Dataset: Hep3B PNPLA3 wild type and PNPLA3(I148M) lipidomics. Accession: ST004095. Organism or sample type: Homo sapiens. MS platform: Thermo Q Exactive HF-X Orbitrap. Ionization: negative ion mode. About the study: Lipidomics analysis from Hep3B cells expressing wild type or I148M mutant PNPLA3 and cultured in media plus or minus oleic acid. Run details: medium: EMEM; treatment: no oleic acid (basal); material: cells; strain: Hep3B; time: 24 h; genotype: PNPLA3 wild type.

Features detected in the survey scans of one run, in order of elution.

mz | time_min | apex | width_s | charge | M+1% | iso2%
1341.825 | 14.06 | 5.3e4 | 9 | - | - | -
271.016 | 14.07 | 2.0e5 | 24 | - | - | -
299.919 | 14.07 | 1.5e5 | 38 | - | - | -
868.653 | 14.07 | 1.2e5 | 7 | 1 | 54 | -
929.614 | 14.07 | 7.0e4 | 6 | - | - | -
219.878 | 14.07 | 6.7e4 | 31 | - | - | -
275.077 | 14.07 | 4.6e4 | 28 | - | - | -
862.609 | 14.09 | 2.0e5 | 7 | 1 | 53 | 44
222.878 | 14.09 | 1.1e5 | 32 | - | - | -
264.934 | 14.09 | 8.0e4 | 24 | - | - | -
904.619 | 14.09 | 5.1e4 | 7 | 1 | 58 | -
329.033 | 14.10 | 1.7e5 | 54 | - | - | -
988.695 | 14.10 | 1.4e5 | 7 | 1 | 74 | 20
726.546 | 14.10 | 6.3e4 | 10 | 1 | 38 | -
288.936 | 14.10 | 5.5e4 | 45 | - | - | -
791.600 | 14.12 | 2.8e5 | 28 | - | - | -
753.577 | 14.12 | 1.7e5 | 13 | 1 | 41 | 16
1159.720 | 14.12 | 1.2e5 | 9 | 1 | 59 | -
930.547 | 14.12 | 9.8e4 | 7 | 1 | 68 | -
304.914 | 14.12 | 7.9e4 | 64 | - | - | -
862.559 | 14.13 | 3.4e5 | 7 | 1 | 51 | -
685.590 | 14.13 | 1.4e5 | 16 | 1 | 47 | -
666.510 | 14.13 | 9.7e4 | 74 | - | - | -
918.615 | 14.13 | 6.8e4 | 19 | 1 | 39 | -
924.530 | 14.13 | 6.7e4 | 8 | 1 | 49 | -
204.940 | 14.13 | 6.4e4 | 39 | - | - | -
998.534 | 14.13 | 6.3e4 | 7 | - | - | -
1291.824 | 14.13 | 6.1e4 | 6 | 1 | 60 | -
1126.748 | 14.13 | 5.9e4 | 7 | 1 | 76 | -
294.951 | 14.13 | 5.2e4 | 24 | - | - | -
730.565 | 14.15 | 1.3e5 | 7 | 1 | 53 | -
752.562 | 14.15 | 8.3e4 | 7 | - | - | -
845.595 | 14.16 | 2.3e5 | 5 | - | - | -
662.574 | 14.16 | 1.7e5 | 7 | 1 | 46 | -
719.586 | 14.16 | 7.4e4 | 37 | - | - | -
862.661 | 14.16 | 5.8e4 | 6 | - | - | -
742.632 | 14.16 | 5.6e4 | 37 | 1 | 50 | -
430.069 | 14.16 | 4.0e4 | 24 | - | - | -
859.585 | 14.18 | 1.7e5 | 20 | 1 | 57 | 23
972.518 | 14.18 | 1.1e5 | 7 | - | - | -
1040.504 | 14.18 | 6.1e4 | 6 | 1 | 56 | -
242.995 | 14.18 | 5.5e4 | 9 | - | - | -
1034.488 | 14.18 | 5.0e4 | 5 | 1 | 69 | -
950.610 | 14.18 | 4.4e4 | 12 | 1 | 68 | -
748.618 | 14.18 | 4.3e4 | 24 | - | - | -
230.931 | 14.18 | 4.2e4 | 36 | - | - | -
1397.852 | 14.19 | 3.0e5 | 6 | 1 | 61 | 33
904.531 | 14.19 | 2.6e5 | 7 | 1 | 46 | -
1095.854 | 14.19 | 1.9e5 | 19 | 1 | 67 | 25
898.514 | 14.19 | 1.4e5 | 7 | 1 | 48 | -
966.501 | 14.19 | 7.8e4 | 7 | 1 | 46 | -
772.569 | 14.19 | 6.3e4 | 5 | - | - | -
407.169 | 14.19 | 5.9e4 | 43 | - | - | -
852.518 | 14.19 | 4.9e4 | 5 | 1 | 74 | -
769.477 | 14.19 | 4.3e4 | 4 | - | - | -
865.581 | 14.21 | 1.7e5 | 7 | - | - | -
1351.845 | 14.21 | 9.4e4 | 6 | 1 | 93 | 42
932.639 | 14.21 | 6.8e4 | 12 | 1 | 56 | -
882.544 | 14.21 | 6.5e4 | 8 | 1 | 70 | -
202.928 | 14.21 | 6.4e4 | 42 | - | - | -
629.443 | 14.21 | 4.3e4 | 27 | - | - | -
1164.763 | 14.23 | 2.9e5 | 6 | 1 | 68 | 24
1024.662 | 14.23 | 2.4e5 | 7 | 1 | 60 | 23
897.633 | 14.23 | 2.1e5 | 12 | 1 | 62 | -
816.612 | 14.23 | 1.1e5 | 13 | - | - | -
811.582 | 14.23 | 9.7e4 | 16 | - | - | -
778.637 | 14.23 | 8.6e4 | 19 | 1 | 31 | -
973.521 | 14.23 | 5.7e4 | 8 | - | - | -
934.654 | 14.23 | 5.5e4 | 13 | - | - | -
234.929 | 14.23 | 4.3e4 | 38 | - | - | -
1464.894 | 14.24 | 1.3e5 | 7 | 1 | 49 | -
626.529 | 14.24 | 9.3e4 | 6 | 1 | 47 | -
750.532 | 14.24 | 7.9e4 | 8 | 1 | 72 | -
965.622 | 14.24 | 7.0e4 | 6 | 1 | 55 | -
653.548 | 14.24 | 6.3e4 | 6 | - | - | -
991.658 | 14.24 | 4.8e4 | 6 | - | - | -
894.629 | 14.24 | 4.7e4 | 6 | - | - | -
1075.885 | 14.24 | 4.3e4 | 33 | - | - | -
840.614 | 14.25 | 1.9e5 | 15 | 1 | 53 | -
845.611 | 14.25 | 1.5e5 | 12 | - | - | -
769.624 | 14.27 | 1.4e5 | 14 | - | - | -
590.552 | 14.27 | 1.1e5 | 6 | - | - | -
825.547 | 14.27 | 4.3e4 | 8 | - | - | -
826.641 | 14.29 | 2.2e5 | 8 | 1 | 69 | 16
846.602 | 14.29 | 1.5e5 | 12 | 1 | 41 | -
1196.788 | 14.29 | 1.1e5 | 8 | 1 | 75 | -
866.630 | 14.29 | 6.0e4 | 13 | - | - | -
1007.593 | 14.29 | 4.9e4 | 7 | - | - | -
939.605 | 14.30 | 1.2e5 | 11 | 1 | 65 | -
1367.842 | 14.30 | 8.2e4 | 5 | 1 | 59 | -
1468.888 | 14.30 | 8.0e4 | 8 | 1 | 86 | -
933.587 | 14.30 | 6.7e4 | 13 | - | - | -
842.632 | 14.30 | 5.6e4 | 6 | - | - | -
232.931 | 14.30 | 5.5e4 | 34 | - | - | -
699.497 | 14.30 | 5.1e4 | 8 | - | - | -
743.605 | 14.32 | 2.7e5 | 20 | - | - | -
956.561 | 14.32 | 7.3e4 | 5 | - | - | -
965.644 | 14.33 | 1.9e5 | 7 | - | - | -
783.575 | 14.33 | 1.2e5 | 12 | - | - | -
950.544 | 14.33 | 5.2e4 | 5 | - | - | -
888.574 | 14.34 | 2.1e5 | 5 | 1 | 61 | -
909.642 | 14.34 | 1.7e5 | 22 | 1 | 44 | -
223.028 | 14.34 | 6.1e4 | 6 | - | - | -
528.470 | 14.34 | 4.6e4 | 13 | - | - | -
823.591 | 14.36 | 1.5e5 | 9 | - | - | -
995.602 | 14.36 | 4.7e4 | 10 | - | - | -
868.612 | 14.38 | 2.0e5 | 5 | 1 | 52 | -
1261.816 | 14.38 | 2.0e5 | 8 | 1 | 77 | -
214.363 | 14.38 | 1.6e5 | 12 | - | - | -
481.332 | 14.38 | 1.4e5 | 23 | 1 | 36 | -
906.545 | 14.38 | 1.3e5 | 7 | - | - | -
688.589 | 14.38 | 1.0e5 | 6 | - | - | -
754.621 | 14.38 | 1.0e5 | 7 | 1 | 71 | -
988.579 | 14.38 | 5.4e4 | 6 | - | - | -
829.596 | 14.38 | 5.1e4 | 4 | - | - | -
1010.555 | 14.38 | 4.5e4 | 7 | - | - | -
215.129 | 14.38 | 4.0e4 | 18 | - | - | -
908.639 | 14.39 | 2.8e5 | 25 | - | - | -
1265.810 | 14.39 | 2.2e5 | 9 | 1 | 61 | 31
786.528 | 14.39 | 1.5e5 | 8 | 1 | 42 | -
942.568 | 14.39 | 1.2e5 | 10 | 1 | 62 | -
906.623 | 14.39 | 9.2e4 | 11 | 1 | 55 | -
900.526 | 14.39 | 7.8e4 | 4 | - | - | -
796.643 | 14.40 | 1.5e5 | 10 | - | - | -
796.567 | 14.40 | 1.0e5 | 11 | 1 | 49 | -
994.598 | 14.40 | 9.2e4 | 20 | - | - | -
936.551 | 14.40 | 8.8e4 | 16 | 1 | 62 | -
916.610 | 14.40 | 6.4e4 | 8 | - | - | -
1648.238 | 14.40 | 6.2e4 | 7 | - | - | -
397.369 | 14.42 | 6.6e4 | 7 | - | - | -
1646.232 | 14.42 | 6.4e4 | 8 | - | - | -
1618.256 | 14.42 | 6.0e4 | 9 | - | - | -
900.539 | 14.42 | 5.5e4 | 6 | - | - | -
1558.178 | 14.43 | 1.6e5 | 8 | - | - | -
1138.746 | 14.43 | 1.4e5 | 11 | 1 | 68 | -
991.635 | 14.43 | 9.2e4 | 17 | - | - | -
1591.236 | 14.43 | 8.2e4 | 15 | - | - | -
537.525 | 14.43 | 8.0e4 | 11 | - | - | -
462.323 | 14.43 | 4.7e4 | 7 | - | - | -
836.619 | 14.45 | 1.6e5 | 19 | - | - | -
673.482 | 14.45 | 1.4e5 | 180 | 1 | 41 | -
1594.200 | 14.45 | 1.2e5 | 10 | 1 | 71 | -
1555.216 | 14.45 | 9.3e4 | 9 | 1 | 108 | -
294.179 | 14.45 | 7.0e4 | 20 | - | - | -
890.561 | 14.45 | 6.0e4 | 6 | - | - | -
723.498 | 14.45 | 4.7e4 | 19 | - | - | -
1600.152 | 14.47 | 1.2e5 | 8 | 1 | 82 | -
1643.267 | 14.47 | 8.6e4 | 10 | 1 | 89 | -
943.505 | 14.47 | 8.3e4 | 10 | - | - | -
1647.233 | 14.47 | 6.8e4 | 17 | - | - | -
636.557 | 14.47 | 6.7e4 | 5 | - | - | -
239.092 | 14.47 | 5.1e4 | 10 | - | - | -
795.637 | 14.48 | 3.7e5 | 15 | - | - | -
817.580 | 14.48 | 2.5e5 | 26 | - | - | -
1621.217 | 14.48 | 2.0e5 | 14 | - | - | -
744.182 | 14.48 | 1.6e5 | 10 | - | - | -
1506.148 | 14.48 | 1.2e5 | 10 | 1 | 110 | 52
738.672 | 14.48 | 1.1e5 | 10 | - | - | -
828.518 | 14.48 | 1.1e5 | 10 | - | - | -
750.512 | 14.48 | 9.9e4 | 5 | - | - | -
825.649 | 14.48 | 7.0e4 | 16 | - | - | -
744.909 | 14.48 | 6.7e4 | 8 | - | - | -
208.157 | 14.48 | 6.4e4 | 16 | - | - | -
833.168 | 14.48 | 5.4e4 | 13 | - | - | -
1490.116 | 14.49 | 2.5e5 | 6 | 1 | 114 | 46
744.923 | 14.49 | 1.6e5 | 5 | - | - | -
612.559 | 14.49 | 1.5e5 | 8 | 1 | 52 | -
948.518 | 14.49 | 1.5e5 | 8 | - | - | -
1559.181 | 14.49 | 1.3e5 | 12 | - | - | -
829.526 | 14.49 | 9.5e4 | 5 | - | - | -
302.828 | 14.49 | 6.2e4 | 20 | - | - | -
214.361 | 14.51 | 2.0e5 | 21 | - | - | -
858.545 | 14.51 | 1.9e5 | 10 | 1 | 57 | -
710.650 | 14.51 | 1.1e5 | 30 | - | - | -
1037.575 | 14.51 | 8.8e4 | 29 | - | - | -
839.653 | 14.51 | 7.7e4 | 14 | - | - | -
208.152 | 14.51 | 7.3e4 | 19 | - | - | -
818.591 | 14.52 | 1.9e5 | 30 | 1 | 52 | -
942.501 | 14.52 | 1.5e5 | 9 | - | - | -
868.613 | 14.52 | 1.1e5 | 4 | - | - | -
1622.220 | 14.52 | 9.8e4 | 16 | 1 | 50 | -
916.568 | 14.52 | 9.5e4 | 19 | - | - | -
832.165 | 14.52 | 9.3e4 | 18 | 3 | 89 | -
727.648 | 14.52 | 7.9e4 | 16 | - | - | -
984.557 | 14.52 | 6.0e4 | 9 | - | - | -
482.336 | 14.52 | 5.3e4 | 5 | - | - | -
208.403 | 14.52 | 4.8e4 | 16 | - | - | -
962.566 | 14.54 | 2.3e5 | 23 | 1 | 53 | -
680.546 | 14.54 | 7.9e4 | 4 | - | - | -
1097.862 | 14.54 | 7.0e4 | 5 | - | - | -
949.521 | 14.54 | 6.2e4 | 9 | - | - | -
1007.898 | 14.54 | 5.5e4 | 15 | - | - | -
1689.206 | 14.54 | 4.2e4 | 9 | - | - | -
1095.853 | 14.55 | 2.4e5 | 17 | - | - | -
1449.845 | 14.55 | 1.1e5 | 6 | 1 | 73 | -
849.599 | 14.55 | 9.8e4 | 23 | - | - | -
715.612 | 14.55 | 9.2e4 | 13 | - | - | -
694.600 | 14.55 | 8.5e4 | 5 | - | - | -
802.518 | 14.55 | 5.4e4 | 4 | - | - | -
1620.216 | 14.57 | 1.6e5 | 19 | - | - | -
1030.553 | 14.57 | 9.9e4 | 24 | 1 | 60 | -
207.088 | 14.57 | 6.9e4 | 72 | - | - | -
795.597 | 14.57 | 4.5e4 | 3 | - | - | -
968.583 | 14.58 | 3.5e5 | 28 | 1 | 51 | -
1262.758 | 14.58 | 9.8e4 | 5 | 1 | 87 | -
889.578 | 14.58 | 9.4e4 | 8 | - | - | -
1148.769 | 14.58 | 8.7e4 | 5 | 1 | 58 | -
778.638 | 14.58 | 8.1e4 | 37 | - | - | -
674.485 | 14.58 | 5.9e4 | 33 | - | - | -
946.587 | 14.60 | 9.2e4 | 24 | 1 | 79 | -
1098.540 | 14.60 | 6.0e4 | 14 | - | - | -
1014.576 | 14.60 | 4.4e4 | 7 | - | - | -
986.625 | 14.60 | 4.0e4 | 6 | - | - | -
834.525 | 14.61 | 7.0e4 | 5 | - | - | -
1104.557 | 14.61 | 7.0e4 | 11 | - | - | -
850.601 | 14.61 | 5.2e4 | 13 | - | - | -
827.566 | 14.61 | 4.0e4 | 5 | - | - | -
846.600 | 14.63 | 2.7e5 | 7 | 1 | 43 | 21
890.595 | 14.63 | 2.5e5 | 11 | 1 | 57 | -
910.643 | 14.63 | 5.8e4 | 12 | - | - | -
248.953 | 14.63 | 4.6e4 | 9 | - | - | -
688.589 | 14.64 | 1.6e5 | 7 | 1 | 59 | -
716.524 | 14.64 | 4.2e4 | 20 | - | - | -
1036.570 | 14.66 | 1.2e5 | 17 | - | - | -
756.579 | 14.66 | 1.0e5 | 7 | - | - | -
928.617 | 14.66 | 4.8e4 | 12 | - | - | -
648.469 | 14.66 | 4.1e4 | 30 | - | - | -
1452.893 | 14.67 | 1.3e5 | 8 | 1 | 98 | 49
764.560 | 14.67 | 1.2e5 | 7 | 1 | 62 | -
229.144 | 14.67 | 4.0e4 | 24 | - | - | -
1618.257 | 14.69 | 6.0e4 | 13 | - | - | -
959.603 | 14.70 | 5.5e4 | 16 | - | - | -
780.637 | 14.70 | 5.4e4 | 9 | - | - | -
708.615 | 14.70 | 4.9e4 | 7 | - | - | -
1178.778 | 14.70 | 4.6e4 | 4 | - | - | -
834.537 | 14.70 | 4.5e4 | 13 | - | - | -
862.559 | 14.72 | 2.9e5 | 7 | 1 | 57 | 27
769.623 | 14.72 | 2.3e5 | 14 | 1 | 46 | -
894.629 | 14.72 | 1.4e5 | 6 | 1 | 60 | -
852.658 | 14.72 | 1.2e5 | 8 | - | - | -
892.605 | 14.72 | 1.1e5 | 13 | 1 | 47 | -
924.528 | 14.72 | 6.4e4 | 7 | - | - | -
1033.608 | 14.72 | 5.1e4 | 14 | - | - | -
760.515 | 14.72 | 4.9e4 | 22 | - | - | -
1164.762 | 14.73 | 1.7e5 | 6 | 1 | 62 | 34
736.577 | 14.73 | 1.0e5 | 8 | - | - | -
930.547 | 14.73 | 9.2e4 | 8 | 1 | 44 | -
737.580 | 14.73 | 9.2e4 | 13 | - | - | -
650.573 | 14.73 | 9.0e4 | 6 | - | - | -
718.562 | 14.73 | 5.4e4 | 6 | - | - | -
884.638 | 14.75 | 2.4e5 | 28 | - | - | -
1423.828 | 14.75 | 1.6e5 | 5 | 1 | 63 | -
965.620 | 14.75 | 1.1e5 | 12 | 1 | 64 | -
668.585 | 14.75 | 8.2e4 | 6 | - | - | -
224.027 | 14.75 | 8.1e4 | 7 | - | - | -
854.592 | 14.75 | 6.6e4 | 25 | - | - | -
1310.842 | 14.75 | 5.6e4 | 13 | - | - | -
1136.723 | 14.75 | 5.6e4 | 13 | - | - | -
313.079 | 14.76 | 2.8e5 | 7 | 1 | 27 | -
882.624 | 14.76 | 2.6e5 | 18 | 1 | 58 | -
1508.919 | 14.76 | 8.8e4 | 5 | 1 | 77 | 59
240.059 | 14.76 | 6.8e4 | 7 | - | - | -
1397.852 | 14.76 | 5.9e4 | 5 | 1 | 84 | -
297.047 | 14.78 | 7.4e4 | 7 | - | - | -
225.025 | 14.78 | 7.3e4 | 7 | - | - | -
1338.320 | 14.78 | 6.0e4 | 8 | 1 | 88 | 108
943.628 | 14.78 | 5.8e4 | 8 | - | - | -
1313.298 | 14.78 | 5.5e4 | 5 | 1 | 83 | -
241.056 | 14.78 | 5.3e4 | 7 | - | - | -
1317.801 | 14.79 | 6.4e4 | 5 | 1 | 48 | -
1135.720 | 14.79 | 5.2e4 | 16 | - | - | -
750.529 | 14.79 | 4.4e4 | 63 | - | - | -
294.982 | 14.79 | 3.9e4 | 60 | - | - | -
1032.722 | 14.81 | 2.3e5 | 11 | 1 | 64 | 27
732.555 | 14.82 | 1.3e5 | 6 | 1 | 46 | -
842.592 | 14.84 | 3.1e5 | 17 | 1 | 70 | -
624.558 | 14.84 | 2.3e5 | 9 | 1 | 39 | -
612.558 | 14.84 | 1.2e5 | 6 | 1 | 39 | -
680.546 | 14.84 | 1.0e5 | 6 | 1 | 37 | -
692.545 | 14.85 | 2.3e5 | 8 | 1 | 43 | 14
1305.842 | 14.85 | 2.1e5 | 6 | 1 | 81 | 34
876.626 | 14.85 | 8.1e4 | 7 | 1 | 59 | -
834.530 | 14.85 | 4.0e4 | 54 | - | - | -
1281.841 | 14.88 | 6.7e4 | 5 | 1 | 58 | -
1309.837 | 14.88 | 6.5e4 | 15 | - | - | -
803.589 | 14.90 | 1.5e5 | 6 | - | - | -
218.878 | 14.90 | 4.7e4 | 29 | - | - | -
1002.711 | 14.90 | 4.6e4 | 9 | 1 | 65 | -
300.097 | 14.91 | 1.2e5 | 29 | - | - | -
821.612 | 14.91 | 6.6e4 | 18 | - | - | -
802.643 | 14.91 | 4.1e4 | 6 | - | - | -
275.076 | 14.91 | 4.0e4 | 32 | - | - | -
1219.804 | 14.93 | 5.7e4 | 7 | 1 | 73 | -
750.586 | 14.93 | 5.1e4 | 6 | 1 | 45 | -
676.589 | 14.94 | 2.0e5 | 6 | 1 | 46 | 11
222.878 | 14.94 | 1.2e5 | 26 | - | - | -
875.687 | 14.94 | 1.1e5 | 14 | - | - | -
221.879 | 14.94 | 5.2e4 | 24 | - | - | -
685.507 | 14.94 | 4.6e4 | 17 | - | - | -
1246.766 | 14.96 | 3.4e5 | 7 | 1 | 70 | 33
1132.772 | 14.96 | 1.5e5 | 7 | 1 | 76 | 27
1314.752 | 14.96 | 1.1e5 | 7 | 1 | 71 | 33
1262.736 | 14.96 | 4.1e4 | 6 | - | - | -
866.591 | 14.97 | 2.6e5 | 11 | 1 | 55 | 19
777.635 | 14.97 | 1.6e5 | 68 | - | - | -
1168.753 | 14.97 | 9.9e4 | 7 | 1 | 66 | 47
407.169 | 14.97 | 7.1e4 | 23 | - | - | -
1075.885 | 14.97 | 4.2e4 | 12 | - | - | -
820.610 | 14.99 | 1.5e5 | 16 | - | - | -
1038.678 | 14.99 | 6.8e4 | 8 | 1 | 49 | -
876.690 | 14.99 | 6.6e4 | 12 | - | - | -
866.631 | 14.99 | 5.7e4 | 20 | 1 | 71 | -
723.498 | 14.99 | 4.9e4 | 42 | - | - | -
202.939 | 14.99 | 4.1e4 | 27 | - | - | -
860.591 | 15.00 | 8.5e4 | 16 | - | - | -
782.571 | 15.00 | 6.2e4 | 10 | 1 | 48 | -
650.517 | 15.00 | 5.1e4 | 33 | - | - | -
1097.861 | 15.00 | 5.0e4 | 14 | - | - | -
805.644 | 15.02 | 3.6e5 | 17 | 1 | 49 | 14
840.658 | 15.02 | 3.6e5 | 7 | 1 | 53 | 15
219.878 | 15.02 | 9.0e4 | 23 | - | - | -
224.880 | 15.02 | 5.4e4 | 20 | - | - | -
872.684 | 15.04 | 2.5e5 | 6 | 1 | 54 | 17
811.583 | 15.04 | 9.8e4 | 12 | - | - | -
220.877 | 15.04 | 8.8e4 | 24 | - | - | -
909.647 | 15.04 | 8.7e4 | 7 | - | - | -
774.587 | 15.04 | 7.3e4 | 8 | 1 | 36 | -
906.546 | 15.04 | 6.6e4 | 9 | - | - | -
940.672 | 15.04 | 5.4e4 | 5 | 1 | 56 | -
839.618 | 15.04 | 5.3e4 | 17 | - | - | -
1550.890 | 15.04 | 4.7e4 | 6 | 1 | 113 | -
838.559 | 15.05 | 1.8e5 | 12 | 1 | 56 | -
783.637 | 15.05 | 1.0e5 | 15 | 1 | 48 | -
216.879 | 15.05 | 7.1e4 | 30 | - | - | -
861.592 | 15.05 | 4.0e4 | 15 | - | - | -
911.649 | 15.06 | 2.2e5 | 18 | 1 | 54 | 17
1161.735 | 15.08 | 1.3e5 | 15 | 1 | 69 | 32
718.563 | 15.08 | 4.5e4 | 5 | - | - | -
1308.186 | 15.08 | 4.1e4 | 5 | - | - | -
1381.858 | 15.09 | 3.0e5 | 6 | 1 | 80 | 47
248.973 | 15.09 | 1.6e5 | 39 | - | - | -
785.591 | 15.09 | 8.0e4 | 13 | - | - | -
1449.846 | 15.09 | 5.2e4 | 9 | 1 | 103 | 59
725.501 | 15.09 | 5.0e4 | 7 | - | - | -
870.564 | 15.09 | 4.7e4 | 9 | - | - | -
751.517 | 15.09 | 4.6e4 | 14 | - | - | -
979.635 | 15.11 | 8.0e4 | 17 | - | - | -
1219.135 | 15.11 | 4.0e4 | 7 | - | - | -
239.092 | 15.13 | 5.9e4 | 15 | - | - | -
249.030 | 15.13 | 5.5e4 | 7 | - | - | -
1309.185 | 15.13 | 4.0e4 | 8 | 1 | 71 | -
784.587 | 15.14 | 1.7e5 | 14 | - | - | -
650.574 | 15.14 | 1.6e5 | 5 | 1 | 35 | -
1347.813 | 15.14 | 1.6e5 | 7 | 1 | 85 | 40
1194.775 | 15.14 | 1.6e5 | 7 | 1 | 72 | 39
657.512 | 15.14 | 1.5e5 | 8 | 1 | 34 | -
473.283 | 15.14 | 1.3e5 | 15 | 1 | 39 | -
454.435 | 15.14 | 1.2e5 | 13 | - | - | -
726.624 | 15.14 | 1.0e5 | 4 | - | - | -
727.630 | 15.14 | 9.2e4 | 4 | - | - | -
583.531 | 15.14 | 8.6e4 | 14 | - | - | -
482.336 | 15.14 | 8.1e4 | 12 | - | - | -
1415.800 | 15.14 | 6.8e4 | 6 | 1 | 76 | -
794.615 | 15.14 | 6.6e4 | 5 | 1 | 57 | -
744.598 | 15.14 | 6.0e4 | 11 | - | - | -
242.176 | 15.14 | 5.3e4 | 15 | - | - | -
211.097 | 15.14 | 5.1e4 | 16 | - | - | -
680.620 | 15.14 | 4.7e4 | 5 | - | - | -
747.617 | 15.16 | 2.6e5 | 13 | - | - | -
439.416 | 15.16 | 2.3e5 | 10 | 1 | 27 | -
523.510 | 15.16 | 1.7e5 | 11 | 1 | 44 | -
425.400 | 15.16 | 1.6e5 | 12 | 1 | 29 | -
520.910 | 15.16 | 1.5e5 | 11 | - | - | -
731.623 | 15.16 | 1.3e5 | 11 | - | - | -
496.482 | 15.16 | 1.2e5 | 10 | - | - | -
236.105 | 15.16 | 1.2e5 | 13 | - | - | -
368.962 | 15.16 | 1.1e5 | 12 | - | - | -
362.941 | 15.16 | 1.1e5 | 8 | - | - | -
397.369 | 15.16 | 9.6e4 | 13 | - | - | -
221.154 | 15.16 | 9.4e4 | 13 | - | - | -
411.385 | 15.16 | 9.4e4 | 13 | - | - | -
511.474 | 15.16 | 9.0e4 | 10 | 1 | 42 | -
528.470 | 15.16 | 8.1e4 | 13 | - | - | -
565.557 | 15.16 | 7.9e4 | 11 | 1 | 38 | -
485.420 | 15.16 | 7.4e4 | 11 | 1 | 32 | -
500.439 | 15.16 | 6.9e4 | 14 | - | - | -
455.411 | 15.16 | 5.9e4 | 15 | - | - | -
336.942 | 15.16 | 5.8e4 | 8 | - | - | -
204.970 | 15.16 | 5.4e4 | 11 | - | - | -
541.483 | 15.16 | 5.4e4 | 13 | - | - | -
1193.789 | 15.16 | 5.2e4 | 8 | - | - | -
255.233 | 15.16 | 5.0e4 | 11 | - | - | -
773.642 | 15.16 | 4.4e4 | 16 | - | - | -
248.980 | 15.16 | 4.1e4 | 12 | - | - | -
465.431 | 15.16 | 4.0e4 | 11 | - | - | -
1220.750 | 15.17 | 3.7e5 | 6 | 1 | 77 | 27
232.986 | 15.17 | 2.5e5 | 13 | - | - | -
551.541 | 15.17 | 1.1e5 | 11 | 1 | 35 | -
297.243 | 15.17 | 8.9e4 | 6 | - | - | -
271.228 | 15.17 | 5.9e4 | 12 | - | - | -
